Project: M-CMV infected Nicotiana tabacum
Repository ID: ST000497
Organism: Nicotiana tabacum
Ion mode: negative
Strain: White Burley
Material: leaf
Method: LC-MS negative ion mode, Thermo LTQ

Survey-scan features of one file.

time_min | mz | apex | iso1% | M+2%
2.45 | 563.3 | 4.0e3 | 31 | 18
2.45 | 233.1 | 2.5e3 | 17 | -
2.45 | 307.2 | 1.6e3 | - | -
2.45 | 251.0 | 1.1e3 | - | -
2.45 | 401.1 | 1.0e3 | - | -
2.46 | 263.2 | 4.5e3 | - | -
2.46 | 277.1 | 1.3e3 | - | -
2.46 | 344.2 | 1.0e3 | - | -
2.47 | 367.1 | 2.9e3 | - | -
2.47 | 533.0 | 1.3e3 | - | -
2.47 | 443.1 | 1.2e3 | - | -
2.48 | 369.1 | 6.8e3 | 20 | -
2.48 | 295.1 | 5.0e3 | 17 | -
2.48 | 235.0 | 2.0e3 | - | -
2.48 | 387.1 | 1.2e3 | - | -
2.48 | 314.3 | 1.1e3 | - | -
2.49 | 397.2 | 2.5e3 | - | -
2.49 | 453.2 | 1.1e3 | - | -
2.49 | 361.2 | 1.1e3 | - | -
2.50 | 484.9 | 4.2e3 | - | -
2.50 | 349.2 | 3.1e3 | - | -
2.50 | 320.1 | 1.6e3 | - | -
2.50 | 259.0 | 1.2e3 | - | -
2.51 | 417.3 | 3.2e3 | - | -
2.51 | 342.3 | 2.6e3 | - | -
2.51 | 771.5 | 1.8e3 | 60 | -
2.51 | 521.2 | 1.7e3 | - | -
2.52 | 275.0 | 2.0e3 | - | -
2.53 | 150.1 | 3.0e3 | - | -
2.53 | 399.2 | 2.3e3 | - | -
2.53 | 704.7 | 2.1e3 | - | -
2.53 | 375.1 | 1.9e3 | - | -
2.53 | 545.9 | 1.9e3 | - | -
2.53 | 416.1 | 1.8e3 | - | -
2.53 | 544.3 | 1.5e3 | 40 | -
2.53 | 423.4 | 1.5e3 | - | -
2.53 | 206.2 | 1.4e3 | - | -
2.53 | 727.9 | 1.4e3 | - | -
2.53 | 436.7 | 1.3e3 | - | -
2.53 | 419.2 | 1.0e3 | - | -
2.54 | 728.8 | 4.7e3 | - | -
2.54 | 393.1 | 4.4e3 | 25 | -
2.54 | 389.1 | 2.0e3 | - | -
2.54 | 395.3 | 1.4e3 | - | -
2.54 | 730.8 | 1.1e3 | - | -
2.54 | 245.2 | 2.4e3 | - | -
2.54 | 615.4 | 1.8e3 | 61 | -
2.55 | 344.3 | 3.6e3 | - | -
2.55 | 757.4 | 1.6e3 | - | -
2.55 | 682.3 | 1.4e3 | - | -
2.56 | 261.2 | 4.3e3 | 19 | -
2.56 | 433.3 | 1.9e3 | - | -
2.56 | 345.3 | 1.4e3 | - | -
2.56 | 265.1 | 1.1e3 | - | -
2.57 | 361.2 | 7.5e3 | 18 | 11
2.57 | 327.0 | 2.5e3 | 25 | -
2.57 | 475.2 | 1.4e3 | - | -
2.57 | 450.9 | 1.4e3 | - | -
2.57 | 407.2 | 1.2e3 | - | -
2.57 | 583.3 | 1.1e3 | - | -
2.58 | 467.3 | 6.8e3 | 29 | 11
2.58 | 714.3 | 6.0e3 | 36 | 15
2.58 | 320.2 | 5.8e3 | - | -
2.58 | 321.2 | 2.3e3 | - | -
2.58 | 365.3 | 2.2e3 | - | -
2.58 | 357.3 | 2.1e3 | - | -
2.58 | 237.0 | 2.0e3 | - | -
2.58 | 348.1 | 1.0e3 | - | -
2.59 | 125.1 | 8.3e3 | - | -
2.59 | 200.1 | 2.5e3 | - | -
2.59 | 499.3 | 2.6e3 | - | -
2.59 | 247.1 | 1.5e3 | - | -
2.59 | 415.2 | 1.1e3 | - | -
2.60 | 340.2 | 2.0e3 | - | -
2.60 | 250.3 | 1.6e3 | - | -
2.60 | 160.2 | 1.4e3 | - | -
2.61 | 254.5 | 4.0e3 | - | -
2.61 | 405.2 | 2.7e3 | 30 | -
2.61 | 403.2 | 2.0e3 | - | -
2.61 | 404.3 | 9.8e2 | - | -
2.62 | 445.1 | 6.4e3 | - | -
2.62 | 111.1 | 2.8e3 | - | -
2.63 | 275.9 | 7.9e3 | 19 | -
2.63 | 215.1 | 3.6e3 | 19 | -
2.63 | 228.2 | 1.5e3 | - | -
2.63 | 298.1 | 1.1e3 | - | -
2.63 | 830.3 | 1.1e3 | - | -
2.63 | 472.8 | 3.6e3 | 30 | -
2.63 | 393.2 | 1.4e3 | 34 | -
2.63 | 343.3 | 1.3e3 | - | -
2.63 | 458.3 | 1.2e3 | - | -
2.63 | 425.1 | 1.1e3 | - | -
2.63 | 459.3 | 1.0e3 | - | -
2.63 | 429.2 | 1.0e3 | - | -
2.64 | 342.2 | 3.1e3 | - | -
2.64 | 351.2 | 3.0e3 | - | -
2.64 | 411.1 | 2.1e3 | - | -
2.64 | 455.0 | 1.5e3 | 48 | -
2.64 | 82.5 | 1.4e3 | - | -
2.64 | 765.2 | 1.3e3 | - | -
